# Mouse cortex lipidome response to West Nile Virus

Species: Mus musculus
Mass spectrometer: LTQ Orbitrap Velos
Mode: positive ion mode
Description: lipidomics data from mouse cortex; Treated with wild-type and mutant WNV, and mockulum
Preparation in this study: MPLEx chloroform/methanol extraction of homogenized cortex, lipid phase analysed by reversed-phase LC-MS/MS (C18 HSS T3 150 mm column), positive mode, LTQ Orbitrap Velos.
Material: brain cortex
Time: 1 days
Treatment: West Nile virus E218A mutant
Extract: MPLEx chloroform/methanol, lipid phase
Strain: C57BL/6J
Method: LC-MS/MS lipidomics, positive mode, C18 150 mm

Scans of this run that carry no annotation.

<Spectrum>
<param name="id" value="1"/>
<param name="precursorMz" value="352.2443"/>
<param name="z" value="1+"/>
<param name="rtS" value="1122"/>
<m_z>335.2764 334.2964 333.2420 310.9705 310.2773 299.0799 295.0836 293.2389 292.2117 290.2585 281.9592 280.2776 279.3500 275.1719 271.1034 255.1685 245.1471 238.2120 220.9350 209.0902 200.1687 166.0075 165.1341 151.0500 129.0746 125.1170 123.0041 101.0355</m_z>
<i>1.000 0.821 0.071 0.034 0.117 0.023 0.054 0.023 0.023 0.055 0.019 0.029 0.040 0.047 0.037 0.059 0.036 0.032 0.073 0.047 0.047 0.021 0.086 0.017 0.027 0.039 0.020 0.031</i>
</Spectrum>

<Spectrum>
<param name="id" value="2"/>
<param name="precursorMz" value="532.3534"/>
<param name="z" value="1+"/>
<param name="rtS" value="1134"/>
<m_z>532.3491 487.2952 431.2327 391.3097 390.3061 389.3036 375.1703 360.3169 319.1089 121.1004 95.0852</m_z>
<i>0.050 0.312 0.816 0.366 0.073 0.065 1.000 0.010 0.040 0.012 0.024</i>
</Spectrum>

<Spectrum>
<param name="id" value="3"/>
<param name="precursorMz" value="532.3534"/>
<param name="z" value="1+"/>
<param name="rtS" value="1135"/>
<m_z>515.3542 514.3282 487.9030 487.2326 431.2390 391.2889 390.3711 389.2693 375.1967</m_z>
<i>0.013 0.074 0.052 1.000 0.217 0.466 0.097 0.083 0.016</i>
</Spectrum>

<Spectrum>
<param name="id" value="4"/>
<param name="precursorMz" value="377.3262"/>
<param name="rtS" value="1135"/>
<m_z>360.2108 359.2236 341.2536 278.1658 246.0618 238.2169 233.0831 231.1136 227.9486 222.0681 204.0558 195.1210 191.0714 178.0412 174.9731 156.1730 138.9102 133.0851 128.9532 94.0894</m_z>
<i>0.097 1.000 0.034 0.173 0.039 0.041 0.825 0.028 0.025 0.074 0.176 0.038 0.028 0.244 0.026 0.034 0.028 0.094 0.054 0.024</i>
</Spectrum>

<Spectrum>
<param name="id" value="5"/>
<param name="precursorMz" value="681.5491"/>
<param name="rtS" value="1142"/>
<m_z>672.7850 664.5650 663.4514 645.2780 623.5593 622.7001 621.5148 605.3958 596.1447 583.4743 561.5422 540.4933 496.3459 487.3243 445.0630 441.2592 384.3804 352.3495 344.2218 328.3141 310.2186 294.1275 292.1447 291.1307 285.1702 226.1480 210.1163 172.1310</m_z>
<i>0.087 0.080 0.136 0.031 1.000 0.146 0.047 0.088 0.093 0.049 0.033 0.025 0.046 0.026 0.031 0.035 0.023 0.025 0.022 0.046 0.077 0.032 0.241 0.024 0.032 0.038 0.027 0.051</i>
</Spectrum>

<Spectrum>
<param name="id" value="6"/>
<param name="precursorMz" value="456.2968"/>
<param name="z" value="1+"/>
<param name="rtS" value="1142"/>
<m_z>456.2922 336.6948 315.2787 314.2759 313.2726 284.2835 246.9574 203.8966 184.0738 170.1363 148.0170 145.8127 96.0712</m_z>
<i>0.063 0.037 1.000 0.199 0.348 0.057 0.038 0.038 0.105 0.043 0.032 0.038 0.039</i>
</Spectrum>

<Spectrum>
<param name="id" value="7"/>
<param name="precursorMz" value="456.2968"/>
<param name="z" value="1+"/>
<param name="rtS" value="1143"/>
<m_z>444.8981 439.1419 438.2393 436.3087 412.3965 411.3017 397.1970 396.3341 393.2939 375.3405 344.4233 315.3391 314.2736 313.2907 271.1379</m_z>
<i>0.017 0.037 1.000 0.043 0.017 0.163 0.029 0.012 0.085 0.011 0.011 0.205 0.033 0.072 0.030</i>
</Spectrum>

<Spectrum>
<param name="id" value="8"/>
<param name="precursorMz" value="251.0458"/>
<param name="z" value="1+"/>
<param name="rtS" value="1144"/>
<m_z>234.1710 233.1738 232.1862 215.2118 209.1380 205.9413 205.0930 204.1806 195.1154 193.0883 191.1641 189.0780 176.9666 174.9935 169.0966 167.1786 165.1301 155.0980 153.0437 149.0227 137.1548 135.0953 128.9087 123.0584 117.0324 113.1261 109.0962 95.1291</m_z>
<i>0.076 1.000 0.072 0.051 0.045 0.051 0.034 0.028 0.107 0.082 0.202 0.107 0.041 0.340 0.038 0.041 0.046 0.030 0.072 0.052 0.101 0.060 0.054 0.050 0.153 0.053 0.029 0.047</i>
</Spectrum>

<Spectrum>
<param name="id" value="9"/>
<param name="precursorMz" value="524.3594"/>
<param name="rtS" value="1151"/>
<m_z>507.4727 506.3343 504.3256 481.3255 479.3727 464.1201 463.2283 437.3902 274.1278 273.1494 185.9744 185.0268 184.0174 167.9495</m_z>
<i>0.021 1.000 0.025 0.011 0.013 0.013 0.181 0.010 0.112 0.076 0.056 0.075 0.166 0.024</i>
</Spectrum>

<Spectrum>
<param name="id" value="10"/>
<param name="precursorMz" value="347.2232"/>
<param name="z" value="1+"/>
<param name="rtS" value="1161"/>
<m_z>330.1889 264.1432 208.2458 206.0175 204.0768 170.0281 144.1442 142.1273</m_z>
<i>1.000 0.473 0.035 0.323 0.023 0.097 0.031 0.023</i>
</Spectrum>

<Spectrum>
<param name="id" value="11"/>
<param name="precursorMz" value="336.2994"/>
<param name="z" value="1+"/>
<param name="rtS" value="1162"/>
<m_z>319.2632 318.2344 301.3199 294.1736 293.2374 291.2402 290.0872 278.1608 277.2102 266.2765 255.2082 250.9184 249.8046 249.1025 246.2437 231.2392 205.2367 195.1132 193.2456 182.0521 172.1577 169.0708 168.1003 161.1822 150.0704 141.8457 111.1151</m_z>
<i>1.000 0.481 0.652 0.284 0.337 0.105 0.080 0.061 0.026 0.057 0.049 0.153 0.093 0.053 0.106 0.051 0.060 0.176 0.067 0.039 0.037 0.073 0.068 0.021 0.059 0.187 0.046</i>
</Spectrum>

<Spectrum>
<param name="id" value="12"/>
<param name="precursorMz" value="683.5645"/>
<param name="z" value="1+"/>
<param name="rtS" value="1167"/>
<m_z>665.4519 640.3781 638.3318 627.3591 625.5834 624.7219 607.4359 498.4741 433.1966 386.3385 356.4378 354.3298 353.3188 316.2751 296.1746 294.1689 292.3100 286.2663 280.2897 276.2911 269.2166 256.2523 242.2298 228.2025 211.2137 210.0632 198.0925 172.1331</m_z>
<i>0.243 0.064 0.090 0.117 1.000 0.128 0.196 0.102 0.062 0.060 0.060 0.126 0.063 0.096 0.230 0.524 0.111 0.062 0.135 0.104 0.063 0.061 0.066 0.113 0.079 0.182 0.103 0.195</i>
</Spectrum>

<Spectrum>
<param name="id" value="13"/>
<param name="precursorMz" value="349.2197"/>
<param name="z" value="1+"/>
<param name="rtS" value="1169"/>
<m_z>332.1826 331.2080 266.1292 265.1524 264.2638 208.0396 207.1298 206.0623 171.0625 170.0677 144.1083 142.1524 123.1000</m_z>
<i>1.000 0.152 0.473 0.066 0.012 0.344 0.027 0.030 0.012 0.097 0.024 0.020 0.011</i>
</Spectrum>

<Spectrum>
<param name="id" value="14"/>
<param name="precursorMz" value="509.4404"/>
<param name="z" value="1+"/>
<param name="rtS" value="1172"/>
<m_z>431.2186 397.0473 321.0269 308.0239 233.0827 223.0496 192.9046 184.0724 156.0119 155.0097 93.9787</m_z>
<i>0.209 0.161 0.277 0.234 0.332 0.236 0.180 0.402 0.251 1.000 0.179</i>
</Spectrum>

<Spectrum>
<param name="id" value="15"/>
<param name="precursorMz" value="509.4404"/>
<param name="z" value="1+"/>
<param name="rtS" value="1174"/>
<m_z>492.2703 491.3850 477.4190 473.5382 464.3279 453.2282 451.3575 446.2249 433.3568 422.3143 421.1852 411.2874 391.2797 338.3310 298.2462 294.1082 230.9571 230.1458 228.9869</m_z>
<i>0.014 0.116 0.019 0.010 0.056 0.039 0.059 0.012 0.118 0.114 0.017 0.017 0.012 0.050 0.011 0.012 0.012 1.000 0.016</i>
</Spectrum>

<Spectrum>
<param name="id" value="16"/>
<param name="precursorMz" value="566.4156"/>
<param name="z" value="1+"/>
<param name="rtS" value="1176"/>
<m_z>548.2646 521.3194 508.3465 480.4039 465.3222 425.3218 422.2690 380.2657 342.2690 341.2664 339.2188 313.3102</m_z>
<i>0.236 0.051 0.047 0.119 0.059 0.275 0.044 0.040 1.000 0.309 0.093 0.073</i>
</Spectrum>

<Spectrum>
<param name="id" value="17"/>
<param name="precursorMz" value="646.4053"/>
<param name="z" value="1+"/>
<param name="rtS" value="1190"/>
<m_z>629.6844 628.6713 627.6517 603.3566 587.3702 566.3201 559.2826 548.2491 526.3617 524.2377 520.3269 482.5057 466.1830 464.3511 463.4013 408.2489 390.2135 385.4512 360.2559 341.1310 339.3503 184.0296</m_z>
<i>0.011 0.108 0.011 0.011 0.066 0.018 0.013 0.020 0.059 0.023 0.016 0.016 0.043 0.013 0.044 0.043 0.013 0.019 0.014 0.014 0.011 1.000</i>
</Spectrum>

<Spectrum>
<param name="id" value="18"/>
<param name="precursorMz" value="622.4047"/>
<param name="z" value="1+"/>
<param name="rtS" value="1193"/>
<m_z>604.3853 590.2690 586.5154 579.3548 566.3792 564.2219 562.8384 537.2864 535.9476 513.4681 504.6527 502.5327 497.2953 496.3183 490.2778 483.4073 479.0536 477.9072 462.2459 442.3377 415.3329 412.1860 346.4141 187.1111 184.1732 171.0041</m_z>
<i>0.596 0.049 0.165 0.021 0.114 0.276 0.060 0.070 0.101 0.061 0.027 0.067 0.079 1.000 0.084 0.032 0.037 0.147 0.091 0.090 0.040 0.023 0.113 0.029 0.940 0.040</i>
</Spectrum>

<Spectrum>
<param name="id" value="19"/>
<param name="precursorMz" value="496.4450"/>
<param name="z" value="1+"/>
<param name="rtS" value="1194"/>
<m_z>486.9012 478.3291 451.3145 439.1551 433.1169 399.0732 354.2108 313.3190 313.2732 304.1853 303.1838 286.1758 285.1726 268.1656 267.1617 258.1108 233.0825 226.1796 184.0726 162.9908 142.1584 104.1067 98.0728 90.1259</m_z>
<i>0.013 0.064 0.017 0.019 0.018 0.023 0.010 0.046 0.030 0.030 0.029 0.301 0.330 0.224 0.252 0.023 0.018 0.104 1.000 0.023 0.024 0.458 0.011 0.010</i>
</Spectrum>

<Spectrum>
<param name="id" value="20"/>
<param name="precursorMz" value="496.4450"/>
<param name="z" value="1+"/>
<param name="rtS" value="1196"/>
<m_z>487.4024 480.3054 479.2238 478.2994 466.4108 461.2896 453.2163 452.3129 451.3103 445.2857 438.4257 436.2762 433.6504 415.3304 411.0170 408.1122 406.3878 378.3671 313.2747 294.3532 283.1777 268.0885 267.1888 234.1560 226.1527 187.0788 184.0397 104.0848</m_z>
<i>0.023 0.023 0.078 1.000 0.028 0.022 0.069 0.046 0.179 0.019 0.025 0.039 0.054 0.019 0.038 0.032 0.020 0.033 0.028 0.021 0.055 0.458 0.436 0.020 0.083 0.038 0.194 0.090</i>
</Spectrum>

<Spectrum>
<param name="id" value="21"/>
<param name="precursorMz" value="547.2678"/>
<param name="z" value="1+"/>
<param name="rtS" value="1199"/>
<m_z>535.8727 530.4647 529.3939 528.4160 515.2975 504.3369 502.3941 501.3244 491.2111 490.5379 489.2411 487.3666 484.4958 476.5120 460.5370 449.8746 449.2568 433.3813 405.3850 399.2588 389.3813 377.2939 340.2552 339.3356 331.2726 295.2203 220.9652 164.9182</m_z>
<i>0.135 0.615 0.923 0.173 0.049 0.045 0.156 0.095 1.000 0.178 0.047 0.120 0.061 0.059 0.056 0.055 0.045 0.094 0.043 0.069 0.075 0.052 0.175 0.084 0.050 0.072 0.806 0.144</i>
</Spectrum>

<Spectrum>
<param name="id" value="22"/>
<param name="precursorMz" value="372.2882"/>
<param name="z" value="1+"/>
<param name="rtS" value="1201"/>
<m_z>356.0567 355.3316 354.3350 340.3051 338.1014 331.1796 330.0469 328.9498 328.2441 327.1490 316.2231 312.2907 309.2293 300.3365 295.2462 286.8701 283.3059 282.2852 276.3329 271.1198 260.2430 245.1795 242.2878 206.0432 195.1899 130.0391 129.0561 84.0987</m_z>
<i>1.000 0.185 0.586 0.080 0.045 0.564 0.319 0.294 0.057 0.970 0.057 0.145 0.269 0.092 0.134 0.061 0.938 0.086 0.091 0.051 0.397 0.058 0.165 0.059 0.043 0.063 0.082 0.044</i>
</Spectrum>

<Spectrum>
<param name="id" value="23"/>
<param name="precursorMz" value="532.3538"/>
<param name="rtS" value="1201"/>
<m_z>532.3521 487.2955 431.2331 391.3097 390.3082 389.3020 375.1705 319.1085 120.0884 119.0852</m_z>
<i>0.017 0.120 0.505 0.082 0.018 0.017 1.000 0.069 0.019 0.050</i>
</Spectrum>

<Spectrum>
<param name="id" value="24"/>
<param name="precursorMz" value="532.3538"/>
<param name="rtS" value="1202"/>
<m_z>515.5870 514.2730 489.2106 487.2204 471.3096 431.2277 391.3014 390.2635</m_z>
<i>0.011 0.293 0.010 1.000 0.026 0.212 0.088 0.017</i>
</Spectrum>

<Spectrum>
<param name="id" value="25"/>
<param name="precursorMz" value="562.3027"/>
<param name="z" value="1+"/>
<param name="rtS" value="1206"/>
<m_z>545.3890 544.3993 543.5275 526.2164 517.5329 506.2939 505.6927 504.2896 502.3560 499.3811 489.2404 488.2935 483.2584 481.3942 477.1404 464.2852 457.0255 433.0553 421.2089 390.2026 377.1419 366.2404 365.1611 364.1316 340.1453 313.1248 263.8796 217.1059</m_z>
<i>0.098 0.259 0.056 0.056 0.111 0.653 0.125 0.204 0.074 0.039 0.069 0.024 0.022 0.023 0.093 0.053 0.022 1.000 0.074 0.063 0.031 0.080 0.072 0.085 0.030 0.020 0.024 0.019</i>
</Spectrum>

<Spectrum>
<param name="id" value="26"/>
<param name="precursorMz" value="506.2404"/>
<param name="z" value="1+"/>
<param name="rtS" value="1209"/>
<m_z>489.1897 488.4723 487.5320 478.2337 451.1562 432.5100 373.3867 352.3668 343.1180 342.1903 198.9424 187.7897 151.1257</m_z>
<i>0.903 0.734 1.000 0.214 0.435 0.516 0.220 0.268 0.688 0.373 0.632 0.283 0.189</i>
</Spectrum>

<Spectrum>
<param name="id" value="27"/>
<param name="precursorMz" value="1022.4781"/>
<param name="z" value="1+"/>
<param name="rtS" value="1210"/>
<m_z>1005.5348 1004.4578 1003.5145 992.2805 991.1324 986.5500 985.1791 964.4915 963.7660 959.6071 937.4874 936.5801 935.5465 934.7258 924.4344 903.6554 902.5148 882.4036 880.6071 856.4707 839.3011 775.4728 761.4738 693.2817 674.4184 655.4655 632.3054 592.1947</m_z>
<i>0.469 0.566 0.253 0.386 0.697 0.217 0.204 0.193 0.282 0.156 0.436 0.692 1.000 0.556 0.350 0.182 0.974 0.238 0.164 0.192 0.171 0.161 0.212 0.231 0.189 0.160 0.257 0.163</i>
</Spectrum>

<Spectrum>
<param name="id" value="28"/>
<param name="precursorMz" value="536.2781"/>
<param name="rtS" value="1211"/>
<m_z>503.1051 491.2195 435.1581 434.1560 433.1526 415.0353 379.0954 378.0938 377.0909 359.0280 344.9747 341.0164 326.9640 323.0328 322.0319 299.0607 281.0502 239.0933 223.0627 221.0836 206.9767 184.0726 173.0804 167.0551 149.0444</m_z>
<i>0.035 0.037 1.000 0.432 0.057 0.181 0.255 0.190 0.050 0.047 0.032 0.023 0.012 0.013 0.013 0.297 0.248 0.014 0.033 0.030 0.012 0.087 0.014 0.026 0.174</i>
</Spectrum>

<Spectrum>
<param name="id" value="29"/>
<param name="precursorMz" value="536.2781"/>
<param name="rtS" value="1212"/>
<m_z>519.1315 518.4681 503.1486 495.1499 491.2723 490.3151 480.2635 479.3381 475.2895 451.1987 435.8688 435.1069 434.1273 433.2523 413.3163 281.0534</m_z>
<i>0.335 0.148 0.107 0.058 0.126 0.023 0.058 0.026 0.020 0.018 0.023 1.000 0.446 0.070 0.012 0.099</i>
</Spectrum>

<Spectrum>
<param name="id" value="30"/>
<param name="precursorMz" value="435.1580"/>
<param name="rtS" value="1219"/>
<m_z>418.3301 417.3618 400.3985 379.0573 378.1334 377.1271 337.1914 335.1698 324.9587 322.8853 321.9968 320.8594 281.0820 280.1330 279.1281 273.2110 271.2519 246.9496 245.9648 244.9815 228.9680 225.0544 217.1090 215.0639 210.8405 208.8524 171.0839 154.0618</m_z>
<i>0.219 0.102 0.028 1.000 0.307 0.048 0.272 0.084 0.178 0.727 0.106 0.219 0.099 0.043 0.057 0.049 0.035 0.048 0.050 0.053 0.027 0.025 0.023 0.028 0.058 0.021 0.216 0.093</i>
</Spectrum>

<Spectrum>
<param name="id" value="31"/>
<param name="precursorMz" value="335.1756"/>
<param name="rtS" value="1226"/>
<m_z>320.3521 317.2603 300.3558 293.1622 285.3119 281.1021 279.1599 277.1305 275.2480 271.2041 269.2696 265.3105 251.1343 248.1267 243.2268 229.1011 223.1288 221.1649 209.1266 207.0907 199.0173 194.9870 179.0939 163.1991 151.1258 135.1645 123.1151 81.0852</m_z>
<i>0.073 1.000 0.056 0.083 0.076 0.069 0.723 0.250 0.224 0.199 0.068 0.080 0.266 0.076 0.564 0.071 0.187 0.242 0.160 0.098 0.093 0.258 0.063 0.082 0.074 0.100 0.065 0.089</i>
</Spectrum>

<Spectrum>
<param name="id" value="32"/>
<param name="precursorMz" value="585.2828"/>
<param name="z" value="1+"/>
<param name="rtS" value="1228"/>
<m_z>577.2099 576.1780 568.3965 567.5786 566.3868 556.2180 554.9753 550.5175 543.2448 541.1982 540.3338 539.4551 527.4526 525.3707 521.4437 509.3247 503.3568 500.1107 499.2423 487.2713 464.4844 443.2828 430.1357 405.2808 373.0038 353.7078 339.1499 283.2280</m_z>
<i>0.134 0.198 0.377 1.000 0.103 0.245 0.129 0.118 0.144 0.104 0.100 0.226 0.123 0.248 0.214 0.086 0.128 0.105 0.085 0.150 0.093 0.105 0.116 0.107 0.176 0.107 0.118 0.092</i>
</Spectrum>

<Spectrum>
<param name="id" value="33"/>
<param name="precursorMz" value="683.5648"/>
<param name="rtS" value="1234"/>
<m_z>674.0959 665.4993 640.4067 638.5499 625.4749 624.3641 623.2818 620.4150 607.5549 596.3932 595.3281 589.4597 585.4398 498.4972 386.3245 354.3330 328.2794 316.2816 296.2981 294.1974 280.2069 277.1433 276.1752 260.2118 210.1374 194.9003 193.1303 172.1414</m_z>
<i>0.052 0.349 0.052 0.054 1.000 0.153 0.049 0.062 0.075 0.166 0.053 0.066 0.059 0.181 0.088 0.156 0.070 0.205 0.122 0.651 0.108 0.085 0.130 0.051 0.258 0.112 0.069 0.166</i>
</Spectrum>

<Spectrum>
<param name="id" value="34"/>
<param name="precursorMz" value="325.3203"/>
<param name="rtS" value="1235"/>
<m_z>308.1938 307.1882 296.1894 293.0740 289.2937 280.2641 279.1404 275.0022 269.2184 266.2065 265.3038 263.2744 253.2165 235.1246 220.0047 217.1767 197.1508 193.0585 177.1288 171.0367 167.0461 165.1682 161.1486 149.0256 141.0945 139.0894 90.9608 86.0578</m_z>
<i>0.117 1.000 0.052 0.077 0.261 0.643 0.068 0.115 0.195 0.075 0.116 0.043 0.879 0.108 0.042 0.202 0.064 0.053 0.074 0.051 0.056 0.051 0.050 0.053 0.048 0.041 0.045 0.103</i>
</Spectrum>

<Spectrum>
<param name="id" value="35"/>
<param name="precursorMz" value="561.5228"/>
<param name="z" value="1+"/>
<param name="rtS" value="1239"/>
<m_z>365.2630 363.4366 362.2238 361.8640 263.2683 198.0835 197.0801 142.1887 99.0013</m_z>
<i>0.165 0.060 0.062 0.058 0.055 0.596 1.000 0.056 0.054</i>
</Spectrum>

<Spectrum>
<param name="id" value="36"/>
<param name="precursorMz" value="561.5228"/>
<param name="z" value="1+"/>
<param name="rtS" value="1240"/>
<m_z>545.3686 544.3271 543.3171 529.2684 518.4188 517.3181 503.5267 502.7791 501.3698 488.2810 487.3720 463.3748 459.4506 441.0973 429.3202 421.4539 369.2952 365.2341 364.2344 282.2536 281.2315 280.2156 265.2285 264.2820 263.1596 253.1331 246.1630 245.2344</m_z>
<i>0.081 0.094 0.284 0.033 0.038 0.036 0.039 0.040 0.088 0.029 0.047 0.041 0.031 0.040 0.062 0.037 0.032 0.649 0.342 0.466 1.000 0.446 0.059 0.088 0.074 0.029 0.072 0.039</i>
</Spectrum>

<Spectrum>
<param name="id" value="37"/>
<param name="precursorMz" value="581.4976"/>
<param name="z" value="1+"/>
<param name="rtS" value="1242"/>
<m_z>572.3096 564.3008 563.3538 545.3368 521.0455 518.4246 507.2928 492.9359 483.6650 473.6917 463.1987 461.2723 451.2777 449.4328 440.3422 433.1952 365.1741 363.2747 351.3437 349.2086 337.1401 335.1959 321.1041 319.1231 302.2115 195.8269 185.1245 184.0427</m_z>
<i>0.115 0.285 1.000 0.203 0.469 0.116 0.514 0.135 0.108 0.106 0.196 0.310 0.145 0.198 0.970 0.113 0.442 0.199 0.152 0.120 0.130 0.186 0.104 0.180 0.284 0.169 0.144 0.134</i>
</Spectrum>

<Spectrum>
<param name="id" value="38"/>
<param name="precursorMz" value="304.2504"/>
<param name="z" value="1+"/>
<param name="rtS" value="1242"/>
<m_z>287.2115 286.2399 269.1382 245.2489 241.2847 217.0384 189.1729 171.1189 164.9561 161.1184</m_z>
<i>1.000 0.155 0.122 0.174 0.080 0.046 0.128 0.133 0.081 0.115</i>
</Spectrum>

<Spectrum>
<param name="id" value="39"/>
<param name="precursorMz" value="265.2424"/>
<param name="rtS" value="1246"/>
<m_z>248.2849 247.2659 246.2555 245.2900 218.9662 195.1046 191.1869 180.1422 177.1170 167.0264 165.0912 164.1147 163.1886 153.1699 152.1855 150.9951 150.1956 148.9973 138.0829 124.0962 123.0462 121.9907 113.1183 110.0266 108.1159 107.0632 82.1037 80.0685</m_z>
<i>0.062 1.000 0.043 0.147 0.055 0.020 0.041 0.119 0.026 0.145 0.132 0.046 0.108 0.084 0.115 0.083 0.043 0.023 0.026 0.144 0.029 0.038 0.037 0.032 0.017 0.042 0.028 0.014</i>
</Spectrum>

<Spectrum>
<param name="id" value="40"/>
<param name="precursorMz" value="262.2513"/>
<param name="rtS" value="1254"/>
<m_z>245.9405 245.2635 221.1681 219.2200 189.1286 181.1876 175.1932 160.9390 154.9942 151.1893 147.1888 135.1225 123.0306 111.0424 109.0358 107.0895 105.0689 95.1232 93.0778 82.0460 81.0709</m_z>
<i>0.070 1.000 0.034 0.252 0.046 0.086 0.020 0.088 0.047 0.156 0.041 0.110 0.130 0.054 0.083 0.070 0.021 0.031 0.068 0.032 0.103</i>
</Spectrum>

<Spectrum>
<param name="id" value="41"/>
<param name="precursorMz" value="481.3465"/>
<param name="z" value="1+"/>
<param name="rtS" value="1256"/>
<m_z>465.7854 463.1678 436.4338 425.2160 421.1837 410.3792 409.2490 407.2237 384.1871 365.4404 167.9837</m_z>
<i>0.088 0.105 0.046 0.062 1.000 0.045 0.145 0.028 0.049 0.024 0.170</i>
</Spectrum>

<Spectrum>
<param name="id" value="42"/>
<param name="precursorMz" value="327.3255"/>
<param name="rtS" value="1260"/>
<m_z>312.1449 280.2621 121.1016 107.0838 98.9837</m_z>
<i>0.166 0.273 0.198 0.191 1.000</i>
</Spectrum>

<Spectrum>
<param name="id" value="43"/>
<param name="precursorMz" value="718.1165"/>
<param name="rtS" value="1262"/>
<m_z>700.5431 699.4753 686.4052 682.6283 681.9164 674.3894 673.4236 661.2495 658.4148 657.4460 655.8401 638.4951 630.2101 629.3928 620.5443 619.4875 597.4249 576.3354 575.2939 555.0793 550.4204 532.3792 504.2786 448.1565 438.9342 398.8932 390.2366 183.9600</m_z>
<i>1.000 0.450 0.060 0.064 0.040 0.059 0.088 0.086 0.172 0.152 0.043 0.052 0.051 0.061 0.047 0.085 0.042 0.126 0.051 0.036 0.040 0.072 0.059 0.058 0.082 0.043 0.051 0.071</i>
</Spectrum>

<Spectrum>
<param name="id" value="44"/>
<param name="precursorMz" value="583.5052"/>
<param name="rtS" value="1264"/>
<m_z>577.5155 572.5643 571.7510 566.4068 565.3586 562.9875 547.1543 527.3016 523.3777 520.3596 509.5256 502.8961 498.2588 486.2257 485.2645 473.3396 451.3196 442.3120 441.3526 439.2888 409.0096 408.0913 395.2002 364.0038 341.3171 300.8559 221.0594 219.1294</m_z>
<i>0.425 0.105 0.070 0.291 1.000 0.122 0.106 0.091 0.151 0.084 0.092 0.279 0.140 0.145 0.108 0.073 0.071 0.666 0.070 0.090 0.151 0.078 0.224 0.106 0.352 0.075 0.083 0.192</i>
</Spectrum>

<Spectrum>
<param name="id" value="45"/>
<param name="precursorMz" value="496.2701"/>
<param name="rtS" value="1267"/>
<m_z>479.4465 478.3395 477.7147 451.8500 450.6610 449.4726 440.1845 437.8489 436.5218 424.2763 411.2837 397.3025 391.2635 323.2451 305.0305 302.2717 299.8214 217.0165 205.8300 160.1022 104.0214</m_z>
<i>0.262 1.000 0.609 0.212 0.141 0.139 0.352 0.148 0.239 0.103 0.118 0.155 0.038 0.126 0.076 0.515 0.054 0.137 0.044 0.156 0.178</i>
</Spectrum>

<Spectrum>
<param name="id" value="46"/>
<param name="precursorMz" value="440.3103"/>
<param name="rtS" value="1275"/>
<m_z>422.2914 397.2739 366.2656 365.2578 364.2579 358.1992 324.2263 286.3002 285.2972 284.2940 276.6916 268.2899 267.2865 266.2832 155.0094 142.0258 133.0187 109.0771</m_z>
<i>0.595 0.039 0.167 0.032 0.038 0.041 0.044 0.520 0.201 0.245 0.019 1.000 0.340 0.731 0.075 0.032 0.020 0.021</i>
</Spectrum>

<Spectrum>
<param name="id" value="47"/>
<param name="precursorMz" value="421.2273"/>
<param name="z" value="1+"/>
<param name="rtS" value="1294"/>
<m_z>403.3218 402.3592 393.1711 386.2814 383.1799 377.3178 376.0167 371.2730 366.0042 365.1217 361.3150 357.4204 346.3383 341.3423 335.8121 333.2747 321.1924 302.2703 275.0982 267.2859 233.1884 225.2131 208.0602 205.1911 155.0380 133.0734 123.0478 95.9932</m_z>
<i>0.274 0.011 0.018 0.014 0.015 0.015 0.011 0.021 0.036 1.000 0.040 0.016 0.015 0.023 0.036 0.033 0.021 0.014 0.016 0.087 0.011 0.011 0.011 0.027 0.117 0.013 0.018 0.011</i>
</Spectrum>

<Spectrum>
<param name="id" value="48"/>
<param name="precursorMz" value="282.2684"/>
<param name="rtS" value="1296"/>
<m_z>266.0298 265.2127 264.2590 247.2064 246.2270 245.2435 226.1828 223.2277 222.2800 185.1774 181.1917 180.2078 172.1342 171.1844 170.1509 167.2178 166.1256 156.1456 153.1982 150.1016 149.1335 142.1159 136.1795 129.0866 128.0554</m_z>
<i>0.011 1.000 0.222 0.387 0.096 0.043 0.010 0.014 0.013 0.016 0.018 0.013 0.011 0.013 0.011 0.012 0.017 0.013 0.012 0.014 0.010 0.012 0.011 0.011 0.015</i>
</Spectrum>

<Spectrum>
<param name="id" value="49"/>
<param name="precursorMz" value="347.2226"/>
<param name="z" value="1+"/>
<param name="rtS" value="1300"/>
<m_z>331.0916 330.1692 295.1975 264.1239 208.1220 205.9997 204.0279 169.9886 142.1636</m_z>
<i>0.013 1.000 0.010 0.439 0.033 0.325 0.014 0.103 0.017</i>
</Spectrum>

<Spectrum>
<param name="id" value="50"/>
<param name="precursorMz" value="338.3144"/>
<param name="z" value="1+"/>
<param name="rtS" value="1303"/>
<m_z>321.2977 320.3320 303.3487 296.2416 293.3388 289.9562 284.1616 280.1260 279.2278 278.3159 275.0902 268.1659 252.9990 247.1703 240.1366 226.1012 224.1312 210.0356 200.0405 195.1243 191.2382 180.0011 175.1931 172.0339 166.9961 150.1137 135.0177 107.0666</m_z>
<i>0.951 1.000 0.174 0.160 0.145 0.047 0.045 0.155 0.071 0.056 0.144 0.124 0.077 0.049 0.144 0.086 0.076 0.096 0.048 0.045 0.062 0.227 0.079 0.061 0.050 0.057 0.057 0.057</i>
</Spectrum>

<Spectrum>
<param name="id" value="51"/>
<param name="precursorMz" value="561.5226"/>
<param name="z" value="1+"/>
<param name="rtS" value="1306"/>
<m_z>552.6987 544.3522 543.3392 538.4160 530.9093 525.5134 518.3336 503.3330 501.3578 487.1887 485.4180 477.2530 476.2841 463.2753 421.2606 390.4431 341.2189 311.1750 298.3304 282.1989 281.2576 280.2828 265.2530 264.2389 263.2557 247.1858 246.2972 157.1363</m_z>
<i>0.056 0.251 0.208 0.049 0.043 0.043 0.049 0.040 0.116 0.027 0.050 0.100 0.079 0.051 0.052 0.024 0.028 0.033 0.029 0.630 1.000 0.684 0.050 0.048 0.090 0.036 0.100 0.032</i>
</Spectrum>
